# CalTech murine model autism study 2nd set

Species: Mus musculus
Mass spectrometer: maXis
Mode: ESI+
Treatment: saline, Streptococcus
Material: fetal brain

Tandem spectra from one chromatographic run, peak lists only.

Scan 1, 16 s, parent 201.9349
- 129.1374|0.07
- 142.0005|0.04
- 201.9342|1.00

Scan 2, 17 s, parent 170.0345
- 110.0251|0.02
- 124.0879|0.02
- 152.0241|0.26
- 170.0338|1.00

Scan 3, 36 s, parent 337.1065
- 76.0387|0.11
- 85.1017|0.08
- 109.1015|0.10
- 137.0551|0.12
- 166.0524|0.12
- 179.0193|0.11
- 194.0504|0.15
- 200.9993|0.11
- 228.9151|0.08
- 258.9807|0.08
- 305.1142|0.11
- 308.1613|0.10
- 335.1902|0.13
- 337.1058|1.00

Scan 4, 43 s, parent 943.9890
- 137.0467|0.10
- 387.8625|0.08
- 446.7706|0.14
- 446.9019|0.10
- 616.8859|0.12
- 654.9985|0.08
- 670.6041|0.12
- 682.7892|0.08
- 694.6842|0.09
- 730.6459|0.08
- 766.3617|0.08
- 816.3908|0.08
- 889.6626|0.12
- 943.9866|1.00

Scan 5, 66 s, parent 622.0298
- 229.9302|0.03
- 246.9249|0.03
- 247.9294|0.03
- 266.9298|0.02
- 267.9379|0.03
- 289.9420|0.03
- 294.9430|0.02
- 393.9474|0.02
- 444.9518|0.02
- 475.9943|0.04
- 477.9931|0.02
- 540.0062|0.11
- 558.0128|0.04
- 622.0269|1.00

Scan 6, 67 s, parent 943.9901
- 390.8957|0.07
- 394.1360|0.10
- 638.8457|0.11
- 660.8900|0.08
- 661.4355|0.07
- 692.8177|0.11
- 702.9841|0.09
- 725.3970|0.08
- 736.3744|0.08
- 778.4371|0.10
- 816.8795|0.08
- 843.0340|0.08
- 939.7312|0.09
- 943.9910|1.00

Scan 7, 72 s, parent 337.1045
- 109.1013|0.09
- 140.9831|0.09
- 174.9613|0.10
- 185.9868|0.07
- 192.9730|0.09
- 193.9917|0.10
- 202.9606|0.08
- 218.9343|0.09
- 219.9863|0.08
- 234.9872|0.07
- 265.0594|0.10
- 284.8849|0.06
- 291.1294|0.07
- 337.1060|1.00

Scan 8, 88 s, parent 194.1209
- 79.0530|0.09
- 85.0634|0.07
- 101.9511|0.08
- 107.0490|0.07
- 113.0720|0.06
- 114.0618|0.06
- 115.0415|0.10
- 129.1011|0.06
- 136.9307|0.07
- 164.9511|0.07
- 164.9876|0.10
- 169.9741|0.07
- 192.0088|0.08
- 194.1208|1.00

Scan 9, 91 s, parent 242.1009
- 103.0521|0.07
- 111.0171|0.09
- 127.0537|0.30
- 156.0992|0.07
- 160.9626|0.08
- 172.9726|0.15
- 180.9376|0.09
- 183.1058|0.07
- 195.9839|0.07
- 198.1092|0.09
- 204.0629|0.07
- 220.0330|0.07
- 223.0550|0.09
- 242.1038|1.00

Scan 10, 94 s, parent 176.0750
- 91.0539|0.07
- 100.9886|0.07
- 116.0364|0.05
- 127.0329|0.10
- 130.0393|0.07
- 130.0673|0.20
- 130.9797|0.05
- 148.0488|0.08
- 150.0341|0.05
- 153.0137|0.09
- 157.0556|0.07
- 159.0483|0.24
- 160.0505|0.05
- 176.0771|1.00

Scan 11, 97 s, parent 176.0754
- 76.0224|0.17
- 87.0276|0.11
- 106.9930|0.10
- 110.8972|0.08
- 130.0668|0.07
- 146.9913|0.11
- 153.0135|0.09
- 157.0788|0.08
- 159.0463|0.18
- 159.9777|0.07
- 162.9921|0.07
- 171.0125|0.06
- 172.9600|0.07
- 176.0778|1.00

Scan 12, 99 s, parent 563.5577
- 136.0627|1.00
- 169.0607|0.11
- 176.9927|0.11
- 182.0166|0.11
- 203.1075|0.11
- 270.1122|0.11
- 308.0903|0.11
- 314.0412|0.15
- 360.7159|0.13
- 395.0190|0.12
- 428.0547|0.15
- 508.0048|0.15
- 548.2104|0.11
- 563.5560|0.30

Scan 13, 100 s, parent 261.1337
- 84.0443|0.08
- 86.0952|0.13
- 132.1036|0.21
- 136.0413|0.04
- 142.0623|0.05
- 143.1255|0.08
- 170.0163|0.04
- 177.0456|0.05
- 192.9972|0.05
- 196.9317|0.05
- 205.0779|0.05
- 233.1138|0.05
- 258.0403|0.06
- 261.1345|1.00

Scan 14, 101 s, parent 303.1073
- 127.0880|0.10
- 130.0664|0.10
- 132.1025|0.10
- 136.0624|0.67
- 137.0644|0.53
- 148.0889|0.11
- 181.1149|0.10
- 189.1311|0.12
- 234.9904|0.11
- 262.0084|0.10
- 284.9995|0.10
- 301.1041|0.45
- 301.1766|0.11
- 303.1109|1.00

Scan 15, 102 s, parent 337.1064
- 120.0815|0.27
- 137.0835|0.12
- 166.0935|0.09
- 170.0903|0.09
- 185.0387|0.13
- 206.1380|0.12
- 220.1103|0.11
- 255.1459|0.10
- 262.1623|0.10
- 278.9637|0.10
- 305.1669|0.09
- 308.1059|0.11
- 335.2019|0.10
- 337.1064|1.00

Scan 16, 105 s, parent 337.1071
- 84.0443|0.11
- 86.0479|0.09
- 93.0547|0.09
- 166.0888|0.09
- 193.0379|0.13
- 199.1107|0.09
- 217.0622|0.10
- 254.0154|0.12
- 256.1573|0.09
- 261.1359|0.12
- 292.0416|0.13
- 317.1376|0.12
- 331.1791|0.15
- 337.1066|1.00

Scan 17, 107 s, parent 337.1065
- 120.0826|0.08
- 146.0548|0.11
- 166.0867|0.12
- 169.0175|0.09
- 190.1370|0.10
- 209.0360|0.14
- 229.0271|0.21
- 235.1187|0.10
- 259.9885|0.10
- 305.2205|0.11
- 305.8952|0.13
- 312.1355|0.12
- 316.8208|0.14
- 337.1080|1.00

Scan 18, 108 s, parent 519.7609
- 84.0779|0.40
- 102.0567|0.31
- 133.8849|0.32
- 148.0603|0.37
- 157.1337|1.00
- 169.0946|0.54
- 185.1308|0.30
- 266.1545|0.37
- 276.1182|0.48
- 314.1737|0.62
- 443.1837|0.30
- 482.2612|0.87
- 518.2509|0.30
- 519.7681|0.45

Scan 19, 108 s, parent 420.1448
- 84.0429|0.10
- 113.0601|0.19
- 114.0661|0.08
- 121.0895|0.14
- 162.0247|0.22
- 166.0885|0.09
- 179.0509|0.55
- 233.0624|0.21
- 308.0887|1.00
- 309.1027|0.10
- 383.8741|0.13
- 417.7394|0.10
- 418.2101|0.09
- 420.1452|0.24

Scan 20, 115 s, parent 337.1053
- 87.0555|0.10
- 109.1012|0.10
- 137.1091|0.10
- 161.1341|0.13
- 189.0797|0.08
- 211.1559|0.09
- 212.9705|0.10
- 215.1342|0.11
- 233.1795|0.08
- 247.2103|0.11
- 262.9052|0.10
- 281.9597|0.11
- 292.2150|0.08
- 337.1077|1.00

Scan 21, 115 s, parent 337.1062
- 143.1193|0.14
- 195.0884|0.09
- 211.1411|0.09
- 219.0191|0.09
- 227.0276|0.11
- 229.0027|0.09
- 256.1748|0.08
- 276.7663|0.10
- 290.1215|0.10
- 292.2037|0.08
- 294.1613|0.08
- 335.1598|0.11
- 335.2236|0.12
- 337.1063|1.00

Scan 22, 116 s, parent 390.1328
- 84.0441|0.15
- 104.0522|0.15
- 121.0682|0.14
- 126.0956|0.19
- 136.0659|0.16
- 142.0874|0.19
- 144.0638|0.21
- 170.0820|0.39
- 212.0884|0.30
- 289.0212|0.14
- 291.0651|0.43
- 325.0190|0.25
- 341.2458|0.12
- 390.1365|1.00

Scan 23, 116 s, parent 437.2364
- 133.0700|0.08
- 148.0622|0.09
- 186.1313|0.10
- 213.0901|0.07
- 251.0242|0.07
- 297.0787|0.07
- 367.8736|0.08
- 381.0195|0.09
- 389.0825|0.07
- 394.7511|0.07
- 403.4061|0.09
- 406.6890|0.07
- 434.9756|0.07
- 437.2385|1.00

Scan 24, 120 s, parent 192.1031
- 101.9694|0.07
- 135.0428|0.08
- 144.0258|0.10
- 161.0743|0.07
- 170.9445|0.07
- 173.0199|0.06
- 174.1333|0.06
- 175.0190|0.06
- 176.9919|0.09
- 178.1365|0.06
- 180.9714|0.06
- 180.9994|0.06
- 183.9779|0.06
- 192.1033|1.00

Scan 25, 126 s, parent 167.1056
- 84.9609|0.07
- 97.1017|0.07
- 107.0883|0.11
- 109.0893|0.08
- 125.9881|0.07
- 144.0008|0.05
- 145.9978|0.06
- 155.0533|0.08
- 156.0675|0.11
- 162.0098|0.04
- 167.1056|1.00

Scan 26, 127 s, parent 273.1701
- 97.0147|0.06
- 104.9951|0.11
- 165.0091|0.10
- 168.1111|0.07
- 172.0748|0.07
- 198.0722|0.06
- 198.0993|0.09
- 200.1385|0.09
- 215.1645|0.10
- 229.1451|0.10
- 237.1051|0.08
- 239.0833|0.08
- 246.9892|0.08
- 273.1680|1.00

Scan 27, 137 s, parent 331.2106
- 142.0936|0.05
- 143.0003|0.04
- 149.0570|0.07
- 165.0683|0.04
- 170.1002|0.04
- 219.0165|0.04
- 289.0792|0.04
- 309.9961|0.05
- 320.9248|0.04
- 328.8952|0.04
- 329.1375|0.04
- 329.1579|0.04
- 329.1963|0.07
- 331.2107|1.00

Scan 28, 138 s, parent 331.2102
- 127.1129|0.05
- 134.9701|0.05
- 136.9893|0.06
- 149.0578|0.11
- 170.9893|0.05
- 176.0345|0.06
- 201.8840|0.05
- 215.0635|0.06
- 221.0138|0.06
- 273.1008|0.05
- 296.0851|0.05
- 321.1377|0.06
- 329.1937|0.34
- 331.2086|1.00

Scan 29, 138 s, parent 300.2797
- 76.0094|0.08
- 102.0561|0.06
- 140.1510|0.24
- 167.1054|0.06
- 209.1521|0.18
- 227.9680|0.07
- 233.9875|0.06
- 235.1685|0.11
- 239.1157|0.08
- 257.0231|0.06
- 263.7382|0.07
- 275.2054|0.08
- 288.8839|0.08
- 300.2796|1.00

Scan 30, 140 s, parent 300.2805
- 140.1398|0.12
- 171.1225|0.07
- 176.9721|0.04
- 250.1971|0.04
- 260.0234|0.06
- 261.0265|0.04
- 265.0019|0.04
- 265.1540|0.04
- 281.1671|0.04
- 285.1003|0.04
- 288.9707|0.05
- 292.2698|0.05
- 294.9732|0.04
- 300.2791|1.00

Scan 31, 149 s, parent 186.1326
- 107.0567|0.18
- 113.9407|0.10
- 113.9701|0.14
- 121.0580|0.10
- 127.0962|0.24
- 131.0047|0.10
- 144.9935|0.10
- 145.9975|0.09
- 155.0325|0.11
- 163.1157|1.00
- 171.9193|0.09
- 175.0316|0.09
- 181.1276|0.62
- 186.1313|0.86

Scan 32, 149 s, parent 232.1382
- 76.0162|0.07
- 86.9901|0.06
- 97.0273|0.08
- 105.0347|0.06
- 128.1429|0.22
- 176.9741|0.08
- 179.9658|0.12
- 192.9445|0.10
- 203.9832|0.08
- 208.9727|0.10
- 215.1055|0.15
- 228.9558|0.06
- 229.0292|0.07
- 232.1394|1.00

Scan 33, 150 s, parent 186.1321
- 102.9694|0.07
- 127.0979|0.14
- 143.9931|0.09
- 145.0991|0.12
- 153.0927|0.08
- 157.0231|0.09
- 159.9722|0.08
- 163.1156|1.00
- 164.9874|0.11
- 172.0649|0.08
- 175.0507|0.07
- 181.1275|0.34
- 182.1282|0.09
- 186.1359|0.44

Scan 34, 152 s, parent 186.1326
- 113.1455|0.14
- 113.9656|0.10
- 121.1015|0.08
- 137.0655|0.16
- 143.9974|0.19
- 144.9955|0.17
- 161.0814|0.10
- 163.1163|1.00
- 163.9416|0.13
- 165.0099|0.26
- 170.0150|0.08
- 181.1276|0.12
- 181.9527|0.11
- 183.0217|0.15

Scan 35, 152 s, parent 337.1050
- 99.0426|0.12
- 189.9915|0.10
- 190.0898|0.08
- 225.0309|0.08
- 236.9678|0.11
- 281.1275|0.11
- 297.0768|0.08
- 298.0317|0.15
- 309.0951|0.09
- 313.2170|0.09
- 319.9712|0.08
- 335.1102|0.10
- 335.2260|0.12
- 337.1099|1.00

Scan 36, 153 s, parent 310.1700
- 84.0465|0.03
- 133.0691|0.03
- 138.0228|1.00
- 139.0254|0.10
- 179.1461|0.03
- 198.0441|0.60
- 232.1116|0.03
- 308.1923|0.04
- 310.1710|0.77

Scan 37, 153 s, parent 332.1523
- 136.0672|0.11
- 149.0634|0.37
- 160.0058|0.51
- 166.9853|0.12
- 212.1161|0.10
- 220.0242|0.20
- 259.9324|0.09
- 264.9965|0.14
- 266.0012|0.12
- 276.9158|0.11
- 294.2920|0.10
- 320.0697|0.12
- 330.1665|0.11
- 332.1481|1.00

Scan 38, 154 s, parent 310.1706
- 120.0153|0.20
- 127.1456|0.14
- 138.0228|0.49
- 164.9160|0.12
- 198.0468|0.98
- 229.9919|0.14
- 239.0558|0.15
- 256.0464|0.14
- 266.1550|0.17
- 266.1883|0.12
- 273.0544|0.14
- 275.0434|0.14
- 307.0467|0.18
- 310.1688|1.00

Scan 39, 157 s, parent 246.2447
- 93.0690|0.08
- 107.0865|0.06
- 125.0943|0.07
- 150.0690|0.14
- 183.0267|0.12
- 184.9969|0.12
- 200.0732|0.09
- 213.1475|0.08
- 214.9460|0.07
- 223.0223|0.08
- 227.0714|0.08
- 228.2274|0.06
- 246.2464|1.00

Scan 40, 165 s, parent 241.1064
- 155.9874|0.05
- 167.0388|0.04
- 181.1240|0.04
- 196.1124|0.06
- 198.0533|0.04
- 200.0896|0.11
- 209.0285|0.05
- 217.0598|0.03
- 218.0725|0.05
- 219.0236|0.05
- 223.1327|0.05
- 225.2032|0.06
- 234.9930|0.06
- 241.1072|1.00

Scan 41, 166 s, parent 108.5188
- 87.0031|0.22
- 96.0095|1.00
- 100.9019|0.45
- 105.0116|0.90

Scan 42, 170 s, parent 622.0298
- 184.9708|0.04
- 266.9847|0.05
- 326.9435|0.04
- 329.9595|0.05
- 371.9693|0.05
- 392.2898|0.04
- 394.9803|0.05
- 450.2699|0.04
- 456.0065|0.05
- 476.9672|0.05
- 477.9960|0.04
- 540.0090|0.17
- 558.0274|0.06
- 622.0269|1.00

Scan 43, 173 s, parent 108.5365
- 86.0053|0.41
- 87.0099|0.52
- 96.0095|1.00
- 105.0292|0.41

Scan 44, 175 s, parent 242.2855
- 116.9709|0.10
- 164.9813|0.11
- 193.0122|0.08
- 195.0530|0.12
- 198.2208|0.08
- 203.9910|0.07
- 242.2881|1.00

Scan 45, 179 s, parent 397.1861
- 104.0700|0.03
- 184.0245|0.03
- 189.0211|0.04
- 238.9679|0.03
- 241.0964|0.03
- 260.0635|0.03
- 269.0797|0.03
- 273.0872|0.03
- 279.1149|0.03
- 287.8551|0.03
- 296.0121|0.04
- 357.7975|0.03
- 368.0892|0.04
- 397.1857|1.00

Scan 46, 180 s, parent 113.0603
- 110.0306|0.10
- 113.0598|1.00

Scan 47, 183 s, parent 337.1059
- 148.0623|0.09
- 173.0094|0.11
- 200.1745|0.12
- 209.1421|0.13
- 224.2232|0.09
- 229.9702|0.12
- 231.1441|0.13
- 258.0732|0.11
- 267.0849|0.13
- 290.1961|0.09
- 301.0164|0.10
- 301.1330|0.12
- 315.1229|0.13
- 337.1011|1.00

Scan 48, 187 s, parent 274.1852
- 81.0684|0.06
- 87.0252|0.08
- 105.0038|0.13
- 109.0974|0.07
- 133.0649|0.14
- 170.1898|0.11
- 171.1908|0.07
- 192.9854|0.08
- 200.9959|0.07
- 228.1823|0.09
- 251.0870|0.08
- 257.1108|0.06
- 257.1637|0.10
- 274.1838|1.00

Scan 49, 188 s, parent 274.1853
- 83.0239|0.14
- 88.0368|0.11
- 116.1018|0.15
- 133.0649|0.18
- 153.0066|0.19
- 163.9891|0.11
- 236.0846|0.11
- 249.0081|0.14
- 251.0656|0.11
- 257.1567|0.11
- 264.1832|0.11
- 265.0991|0.15
- 266.7192|0.16
- 274.1857|1.00

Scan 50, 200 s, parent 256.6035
- 99.0446|0.15
- 107.0839|0.39
- 119.0869|0.39
- 135.0814|1.00
- 163.0116|0.15
- 199.0670|0.15
- 207.1076|0.15
- 225.0243|0.28
- 235.0733|0.20
- 244.0568|0.18
- 244.0797|0.36
- 245.0953|0.33
- 251.0390|0.17
- 254.1004|0.55

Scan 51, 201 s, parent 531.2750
- 118.0884|0.04
- 119.0862|1.00
- 120.0896|0.11
- 133.0661|0.16
- 135.0805|0.04
- 263.1292|0.14
- 307.1173|0.04
- 397.2067|0.07
- 531.2752|0.29

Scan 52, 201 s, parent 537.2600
- 85.0279|0.03
- 119.0864|0.82
- 120.0884|0.17
- 123.0562|1.00
- 124.0601|0.07
- 135.0815|0.39
- 147.0675|0.03
- 281.1384|0.17
- 415.2129|0.81
- 416.2146|0.16
- 437.1942|0.03
- 489.1476|0.03
- 537.2560|0.03

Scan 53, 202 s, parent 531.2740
- 118.0851|0.12
- 119.0868|1.00
- 120.0867|0.05
- 129.0534|0.03
- 133.0651|0.13
- 135.0809|0.05
- 263.1283|0.15
- 307.1149|0.04
- 397.2077|0.05
- 411.1775|0.04
- 531.2753|0.25

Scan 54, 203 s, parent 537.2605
- 119.0857|0.83
- 120.0900|0.07
- 123.0568|1.00
- 124.0575|0.08
- 129.0546|0.05
- 135.0819|0.22
- 136.0820|0.05
- 147.0686|0.05
- 281.1376|0.14
- 337.0887|0.05
- 415.2127|0.88
- 416.2155|0.28
- 417.2196|0.06
- 437.1978|0.06

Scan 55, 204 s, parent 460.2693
- 118.0818|0.10
- 119.0870|1.00
- 135.0821|0.21
- 137.9755|0.10
- 147.0669|0.13
- 162.9529|0.09
- 262.7168|0.09
- 272.1470|0.14
- 281.1414|0.12
- 289.9389|0.10
- 303.1239|0.09
- 415.2200|0.31
- 416.2208|0.09
- 460.2711|0.66

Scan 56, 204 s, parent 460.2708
- 119.0859|1.00
- 136.0856|0.26
- 158.0398|0.17
- 160.0822|0.15
- 161.0154|0.17
- 162.9496|0.28
- 173.0195|0.15
- 198.9665|0.17
- 257.0699|0.15
- 294.1389|0.18
- 399.6755|0.16
- 415.2153|0.86
- 457.7433|0.16
- 460.2741|0.46

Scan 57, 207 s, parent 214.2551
- 84.9621|0.07
- 125.9896|0.08
- 136.9806|0.10
- 144.0005|0.19
- 148.9551|0.12
- 149.9429|0.18
- 155.0350|0.05
- 155.0707|0.08
- 157.9956|0.08
- 162.0067|0.07
- 173.0141|0.11
- 173.1156|0.11
- 186.1239|0.09
- 214.2564|1.00

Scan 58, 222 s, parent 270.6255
- 116.0721|0.33
- 133.0654|0.18
- 199.0975|0.26
- 211.0471|0.24
- 212.1178|0.39
- 214.0693|0.39
- 214.1366|0.24
- 222.0933|0.29
- 237.0919|0.33
- 240.1387|1.00
- 242.1403|0.22
- 242.1858|0.29
- 251.1981|0.16

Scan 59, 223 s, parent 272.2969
- 77.0058|0.04
- 83.0890|0.05
- 125.1011|0.04
- 149.0055|0.05
- 156.0630|0.04
- 190.9670|0.04
- 193.1637|0.04
- 197.9752|0.05
- 199.1388|0.04
- 211.9768|0.04
- 219.1337|0.04
- 227.1138|0.05
- 254.2934|0.03
- 272.2975|1.00

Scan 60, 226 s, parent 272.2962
- 136.9299|0.13
- 154.9504|0.18
- 183.9613|0.09
- 190.9656|0.22
- 197.0492|0.07
- 210.9684|0.08
- 212.9897|0.08
- 228.9548|0.09
- 228.9821|0.07
- 230.1552|0.08
- 236.0848|0.07
- 254.2513|0.09
- 255.2887|0.09
- 272.2991|1.00
